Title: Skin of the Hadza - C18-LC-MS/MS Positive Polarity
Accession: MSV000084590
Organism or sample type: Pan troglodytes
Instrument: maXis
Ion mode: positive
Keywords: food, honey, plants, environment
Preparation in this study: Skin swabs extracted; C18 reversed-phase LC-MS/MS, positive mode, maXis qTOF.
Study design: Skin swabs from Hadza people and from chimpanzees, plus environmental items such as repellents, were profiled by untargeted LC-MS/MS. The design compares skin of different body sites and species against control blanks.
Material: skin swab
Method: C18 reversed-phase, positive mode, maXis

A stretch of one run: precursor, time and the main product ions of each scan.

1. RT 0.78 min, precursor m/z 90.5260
30-100% at m/z 79.017, 88.024.
10-30% at m/z 87.002.

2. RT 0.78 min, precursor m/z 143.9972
30-100% at m/z 84.960, 102.972, 125.989, 127.043, 143.998.
10-30% at m/z 85.068, 96.962, 104.008, 117.961, 121.972, 126.095, 127.090.

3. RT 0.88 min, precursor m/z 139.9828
30-100% at m/z 82.028, 116.971, 121.029, 121.974, 139.983.
10-30% at m/z 80.950, 95.051, 97.959, 98.955, 106.921, 109.035, 117.963, 120.973, 122.980, 131.969, 134.012.

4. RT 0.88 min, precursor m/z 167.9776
30-100% at m/z 167.981.
10-30% at m/z 84.958, 96.092, 96.942, 98.957, 109.108, 116.966, 125.970, 136.946, 139.980, 144.003, 144.965, 149.966, 151.095, 153.067, 157.000, 158.096, 162.010.

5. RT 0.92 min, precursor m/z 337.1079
30-100% at m/z 201.013, 337.106.
10-30% at m/z 101.073, 141.978, 161.062, 172.098, 212.922, 220.018, 222.918, 225.108, 244.138, 256.872, 279.239, 280.154, 291.124, 293.041, 312.139, 319.286.

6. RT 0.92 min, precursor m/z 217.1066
30-100% at m/z 217.105.
10-30% at m/z 127.113, 133.001, 140.115, 146.996, 148.027, 152.956, 155.106, 158.087, 159.967, 173.012, 182.990, 189.061, 191.008, 193.945, 199.204, 199.943, 201.144.

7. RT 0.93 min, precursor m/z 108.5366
30-100% at m/z 88.507, 98.514.
10-30% at m/z 78.000, 86.510, 96.017, 97.032, 97.514.
0-10% at m/z 98.562.

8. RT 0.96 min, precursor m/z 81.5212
30-100% at m/z 75.009.

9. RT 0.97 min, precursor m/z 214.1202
30-100% at m/z 89.060, 107.076, 109.064, 125.987, 137.130, 143.998, 148.044, 151.061, 164.030, 166.002, 173.032, 182.992, 198.133, 214.120.
10-30% at m/z 108.041, 195.968, 196.124, 211.132.

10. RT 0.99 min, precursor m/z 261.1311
30-100% at m/z 261.132.
10-30% at m/z 84.963, 99.076, 116.000, 144.001, 160.996, 162.063, 196.968, 198.957, 209.146, 219.903, 221.039, 227.005, 236.971, 243.913, 251.041.
0-10% at m/z 191.009, 203.033.

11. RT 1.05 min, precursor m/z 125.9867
30-100% at m/z 84.958, 108.047.
0-10% at m/z 88.926.

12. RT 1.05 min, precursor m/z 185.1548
30-100% at m/z 93.038, 143.996, 162.057, 185.153.
10-30% at m/z 84.960, 86.103, 104.985, 119.971, 125.987, 127.119, 136.955, 153.963, 162.009, 163.117, 167.100, 168.008, 179.962, 180.024.

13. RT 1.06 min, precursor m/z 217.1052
30-100% at m/z 217.107.
10-30% at m/z 100.990, 113.971, 176.935, 176.988, 179.006, 184.115, 195.053.
0-10% at m/z 105.030, 147.993, 157.052, 158.924, 171.032, 174.951, 183.016, 194.943, 200.142, 200.953.

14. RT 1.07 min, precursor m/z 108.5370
30-100% at m/z 98.511.
10-30% at m/z 86.007, 97.518, 98.425, 98.656, 99.260, 105.607.
0-10% at m/z 99.081.

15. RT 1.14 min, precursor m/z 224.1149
30-100% at m/z 97.099, 97.969, 113.129, 131.000, 137.100, 141.956, 141.982, 159.971, 161.973, 165.984, 167.080, 170.977, 178.013, 180.019, 182.985, 196.915, 197.013, 199.948.

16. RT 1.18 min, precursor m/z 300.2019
30-100% at m/z 101.062, 133.085, 135.003, 167.980, 170.995, 230.916, 235.031, 258.246, 259.058, 260.041, 271.059, 271.983, 283.174, 283.262.
10-30% at m/z 121.030, 177.107, 180.999, 182.019.

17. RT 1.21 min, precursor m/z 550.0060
30-100% at m/z 95.085, 116.952, 213.188, 217.052, 228.908, 241.086, 263.151, 267.022, 270.088, 355.994, 362.199, 399.061, 403.441, 427.116, 445.404, 523.155, 526.989, 527.485.

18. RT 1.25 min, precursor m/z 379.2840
30-100% at m/z 95.082, 178.079, 195.006, 232.076, 249.252, 251.077, 258.984, 278.976, 302.145, 311.211, 319.171, 325.134, 335.165, 337.174, 337.229, 359.193, 365.320, 379.282.

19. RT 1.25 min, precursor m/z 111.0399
30-100% at m/z 88.029, 97.027, 98.016, 99.015.
10-30% at m/z 78.001.
0-10% at m/z 78.043, 82.022.

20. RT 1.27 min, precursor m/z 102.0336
30-100% at m/z 75.010, 79.020, 84.959, 88.022, 88.068, 89.024, 97.030.
10-30% at m/z 90.017, 90.997, 100.036.

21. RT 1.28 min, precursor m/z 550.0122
30-100% at m/z 115.958, 133.972, 185.090, 225.119, 245.948, 247.935, 300.903, 386.977, 405.005, 406.843, 411.174, 434.980, 483.544, 498.492, 519.000, 527.001, 527.499, 535.142.

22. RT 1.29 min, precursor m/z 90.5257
30-100% at m/z 76.511, 79.017, 79.520, 80.014, 82.296, 82.751, 87.507, 88.022, 90.527.
10-30% at m/z 88.312.
0-10% at m/z 87.234.

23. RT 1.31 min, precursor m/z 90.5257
30-100% at m/z 79.016, 87.004, 88.024.

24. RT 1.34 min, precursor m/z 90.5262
30-100% at m/z 79.017, 88.025.
10-30% at m/z 79.033, 79.049.

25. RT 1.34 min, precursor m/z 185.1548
30-100% at m/z 83.902, 84.956, 125.987, 126.989, 127.113, 127.977, 138.984, 142.979, 144.000, 144.072, 145.944, 157.993, 160.978, 161.970, 164.078, 166.096, 181.992, 185.156.

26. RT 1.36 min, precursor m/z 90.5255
30-100% at m/z 88.024.
10-30% at m/z 79.019, 87.006.

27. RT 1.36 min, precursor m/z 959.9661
30-100% at m/z 326.875, 507.570, 620.021, 644.774, 655.399, 734.041, 751.892, 780.563, 823.555, 824.571, 841.782, 904.091, 958.001, 959.961.
10-30% at m/z 186.961, 337.203, 692.831, 861.754.

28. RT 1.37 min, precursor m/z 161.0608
30-100% at m/z 97.968, 97.986, 116.978, 138.984, 139.001, 143.997, 161.063.
10-30% at m/z 74.953, 81.033, 112.987, 125.986, 133.065, 134.996, 139.982.

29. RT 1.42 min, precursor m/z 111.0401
30-100% at m/z 87.006, 96.009, 97.027, 99.010, 106.017, 111.039.
10-30% at m/z 88.023, 101.054.
0-10% at m/z 107.022.

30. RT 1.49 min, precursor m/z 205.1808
30-100% at m/z 87.044, 101.061, 106.993, 124.968, 125.092, 128.011, 132.997, 133.033, 133.894, 144.995, 162.973, 163.001, 164.969, 164.999, 172.100, 181.028, 186.959, 195.084.

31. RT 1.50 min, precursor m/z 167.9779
30-100% at m/z 126.950, 139.986, 144.003, 144.962, 149.965, 149.983, 151.098, 167.977.
10-30% at m/z 84.962, 113.034, 126.990, 132.011, 134.974, 149.947, 150.088, 154.045, 156.058, 159.999.

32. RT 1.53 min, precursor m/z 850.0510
30-100% at m/z 807.999, 850.055.
10-30% at m/z 125.037, 227.161, 337.880, 383.399, 452.973, 555.562, 564.959, 580.121, 618.494, 682.260, 693.979, 695.986, 808.094, 808.997, 809.036, 811.658.

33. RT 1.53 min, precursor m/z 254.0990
30-100% at m/z 83.084, 118.870, 131.070, 152.973, 161.057, 172.092, 175.036, 176.026, 181.018, 207.050, 214.117, 216.961, 219.132, 220.145, 228.969, 237.139, 237.228, 239.151.

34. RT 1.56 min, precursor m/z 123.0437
30-100% at m/z 112.028, 123.046.

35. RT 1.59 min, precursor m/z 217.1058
30-100% at m/z 217.104.
10-30% at m/z 105.032, 115.974, 155.104, 173.000, 215.085.
0-10% at m/z 158.082, 176.977, 177.983, 178.913, 183.107, 188.981, 194.953, 198.990, 201.108.

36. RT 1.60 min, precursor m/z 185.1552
30-100% at m/z 97.972, 100.966, 125.985, 127.115, 143.995, 181.124, 185.154.
10-30% at m/z 95.973, 109.099, 114.966, 121.030, 126.987, 153.091, 157.003, 162.009, 163.966, 167.974, 169.020.

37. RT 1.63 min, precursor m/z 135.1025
30-100% at m/z 91.057, 93.010, 98.972, 115.961, 117.090.

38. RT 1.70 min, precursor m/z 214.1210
30-100% at m/z 125.988, 126.947, 131.927, 143.999, 155.998, 156.030, 161.062, 161.999, 162.060, 164.971, 174.941, 182.948, 186.111, 192.943, 194.961, 197.130, 210.148, 214.122.

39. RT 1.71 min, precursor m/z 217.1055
30-100% at m/z 217.106.
10-30% at m/z 84.959, 87.048, 113.968, 131.004, 133.933, 143.992, 155.073, 155.110, 163.979, 172.102, 174.946, 174.990, 183.107, 185.001, 187.023, 193.012, 203.149.

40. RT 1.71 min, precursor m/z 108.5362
30-100% at m/z 79.018, 87.005, 89.508, 98.514.
10-30% at m/z 87.920, 98.384.

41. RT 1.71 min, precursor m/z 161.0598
30-100% at m/z 84.957, 89.940, 97.968, 113.957, 118.043, 125.983, 133.063, 137.987, 138.034, 138.982, 139.980, 144.000, 158.977, 161.059.
10-30% at m/z 141.960.

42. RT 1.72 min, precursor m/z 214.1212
30-100% at m/z 83.086, 89.056, 125.967, 125.984, 137.097, 162.006, 172.974, 173.029, 174.996, 180.991, 184.990, 188.984, 192.954, 194.989, 214.120.
10-30% at m/z 78.920, 161.064, 204.065.

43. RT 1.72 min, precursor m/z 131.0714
30-100% at m/z 104.038, 111.022, 111.975, 113.963, 113.983, 114.053.

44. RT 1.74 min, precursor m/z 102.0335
30-100% at m/z 79.016, 84.959, 88.024, 97.027.
10-30% at m/z 82.025, 87.984.
0-10% at m/z 88.090, 97.075.

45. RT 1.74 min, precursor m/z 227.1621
30-100% at m/z 105.038, 113.966, 129.086, 139.982, 143.934, 144.003, 149.971, 159.968, 163.096, 167.975, 182.989, 184.928, 204.099, 207.886, 207.983, 212.075, 225.047, 227.162.

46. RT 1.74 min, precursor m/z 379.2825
30-100% at m/z 90.978, 121.025, 141.975, 183.172, 196.045, 250.092, 271.076, 284.079, 286.709, 297.162, 319.818, 331.217, 336.732, 345.131, 355.195, 363.316, 377.252, 379.282.

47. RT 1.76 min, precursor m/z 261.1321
30-100% at m/z 261.133.
10-30% at m/z 84.961, 99.079, 140.986, 169.077, 180.013, 197.119, 215.029, 216.089, 221.039, 223.939, 238.009, 240.972, 244.127, 258.038.
0-10% at m/z 131.971, 178.995, 236.047.

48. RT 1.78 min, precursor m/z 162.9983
30-100% at m/z 116.968, 130.082, 138.983, 139.982, 140.078, 151.005, 152.059, 162.998.
10-30% at m/z 80.943, 84.958, 90.872, 122.969, 127.984, 131.002, 135.079, 140.029, 143.993, 146.035.

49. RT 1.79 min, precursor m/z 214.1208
30-100% at m/z 83.088, 84.046, 84.972, 125.991, 131.088, 144.017, 145.016, 150.058, 155.150, 161.062, 173.027, 173.161, 174.064, 194.994, 196.079, 214.118.
10-30% at m/z 135.966, 185.916.

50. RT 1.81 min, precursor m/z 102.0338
30-100% at m/z 79.019, 84.961, 88.023, 91.027, 97.029.
10-30% at m/z 79.069, 88.116.

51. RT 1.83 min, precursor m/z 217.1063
30-100% at m/z 217.106.
10-30% at m/z 81.036, 121.031, 144.074, 172.040, 180.109, 181.162, 190.010, 192.943, 198.959.
0-10% at m/z 104.008, 150.022, 172.993, 174.954, 174.973, 186.929, 194.934, 199.131.

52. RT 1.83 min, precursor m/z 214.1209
30-100% at m/z 125.987, 130.970, 143.997, 162.011, 172.959, 174.001, 190.005, 194.950, 199.190, 214.119.
10-30% at m/z 84.954, 95.083, 145.911, 167.007, 168.971, 169.090, 173.152, 186.090.

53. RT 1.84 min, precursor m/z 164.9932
30-100% at m/z 106.043, 109.105, 125.986, 128.018, 131.071, 131.976, 140.979, 141.977, 146.940, 148.022, 149.086, 149.961, 150.995, 151.974, 163.072.
10-30% at m/z 123.046, 157.180.

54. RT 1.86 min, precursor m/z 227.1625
30-100% at m/z 108.995, 140.960, 144.003, 151.034, 153.011, 158.016, 161.064, 161.971, 168.976, 169.089, 173.027, 181.012, 185.994, 192.079, 199.007, 200.012, 213.005, 227.166.

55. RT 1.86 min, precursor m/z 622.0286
30-100% at m/z 157.125, 213.185, 228.908, 236.029, 262.043, 289.951, 540.518, 541.712, 622.026.
10-30% at m/z 139.961, 341.084, 373.874, 415.969, 455.998, 466.824, 502.878, 528.517, 540.694.

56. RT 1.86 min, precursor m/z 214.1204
30-100% at m/z 125.995, 131.930, 133.001, 144.003, 149.966, 152.990, 154.994, 155.108, 159.974, 162.002, 172.964, 174.941, 185.017, 185.984, 191.015, 192.041, 194.931, 214.117.

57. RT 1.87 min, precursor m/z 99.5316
30-100% at m/z 82.013, 88.029, 89.015, 96.007, 97.027.

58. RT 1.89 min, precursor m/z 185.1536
30-100% at m/z 88.953, 97.990, 114.959, 125.990, 127.110, 133.037, 143.997, 149.028, 150.088, 156.998, 158.992, 160.961, 161.971, 162.006, 163.116, 167.100, 180.025, 185.153.

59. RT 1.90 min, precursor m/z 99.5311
30-100% at m/z 89.054, 97.027.
10-30% at m/z 88.021.

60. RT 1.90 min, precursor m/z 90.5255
30-100% at m/z 79.019, 87.004, 88.026.

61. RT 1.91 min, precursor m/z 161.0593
30-100% at m/z 133.063, 161.059.
10-30% at m/z 84.959, 90.049, 97.968, 98.971, 115.970, 118.041, 118.947, 119.982, 121.972, 129.077, 138.986, 139.048, 139.983, 141.959, 144.001, 149.995.

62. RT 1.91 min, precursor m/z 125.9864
30-100% at m/z 84.960, 102.974, 107.065, 114.972, 115.021, 116.982, 117.006, 117.036, 117.135, 125.985.
10-30% at m/z 99.016.

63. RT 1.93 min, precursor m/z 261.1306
30-100% at m/z 261.129.
10-30% at m/z 105.030, 119.051, 128.993, 143.111, 159.988, 162.005, 179.070, 185.926, 198.990, 202.045, 214.939, 230.043, 235.000, 237.944, 237.981, 248.028, 249.904.

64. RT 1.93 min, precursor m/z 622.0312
30-100% at m/z 552.424, 622.030.
10-30% at m/z 208.052, 248.912, 254.917, 268.160, 274.935, 287.952, 288.145, 289.957, 312.809, 333.950, 352.035, 427.991, 430.260, 523.727, 537.221, 540.526.

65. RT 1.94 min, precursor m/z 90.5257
30-100% at m/z 79.017, 82.541, 88.021, 90.526.

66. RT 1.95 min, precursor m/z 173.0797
30-100% at m/z 87.046, 125.987, 132.000, 149.017, 150.015, 162.062, 173.077.

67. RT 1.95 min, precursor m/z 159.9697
30-100% at m/z 97.967, 113.962, 117.978, 131.977, 133.064, 137.983, 139.052, 141.959, 159.967.
10-30% at m/z 124.965, 141.977, 143.109, 143.959.

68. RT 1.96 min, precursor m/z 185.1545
30-100% at m/z 116.978, 125.984, 143.962, 147.077, 157.993, 159.966, 160.066, 160.976, 161.971, 162.008, 163.114, 166.997, 181.124, 181.952, 185.152.
10-30% at m/z 143.996, 161.938, 180.017.

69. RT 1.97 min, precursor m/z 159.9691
30-100% at m/z 97.969, 99.978, 113.961, 114.974, 115.055, 115.980, 117.075, 123.118, 127.999, 129.045, 131.975, 134.064, 137.984, 139.050, 141.956, 141.978, 159.970.
10-30% at m/z 89.065.

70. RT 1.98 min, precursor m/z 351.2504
30-100% at m/z 85.099, 99.080, 157.132, 160.983, 161.058, 179.071, 180.077, 185.155, 220.966, 226.972, 245.150, 272.189, 307.100, 313.180, 325.323, 336.094, 349.258, 351.250.

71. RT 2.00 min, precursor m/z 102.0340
30-100% at m/z 79.018, 88.023.
10-30% at m/z 95.035, 96.963, 97.002, 97.028, 100.030.
0-10% at m/z 79.083, 84.961.

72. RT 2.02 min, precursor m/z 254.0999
30-100% at m/z 87.044, 172.096, 173.010, 210.144, 219.118, 239.046, 239.150, 254.098.
10-30% at m/z 99.115, 133.060, 133.092, 173.099, 185.785, 186.923, 194.082, 195.953, 219.021, 237.212.

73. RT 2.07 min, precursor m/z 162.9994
30-100% at m/z 84.967, 118.941, 119.089, 120.977, 121.973, 126.994, 129.059, 139.983, 140.001.
10-30% at m/z 80.949, 106.074, 106.892, 120.078.
0-10% at m/z 93.066, 149.936.

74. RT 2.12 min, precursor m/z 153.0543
30-100% at m/z 153.052.
10-30% at m/z 94.042, 105.032, 107.084, 108.011, 109.062, 110.067, 113.034, 121.023, 132.041, 142.029, 142.100.
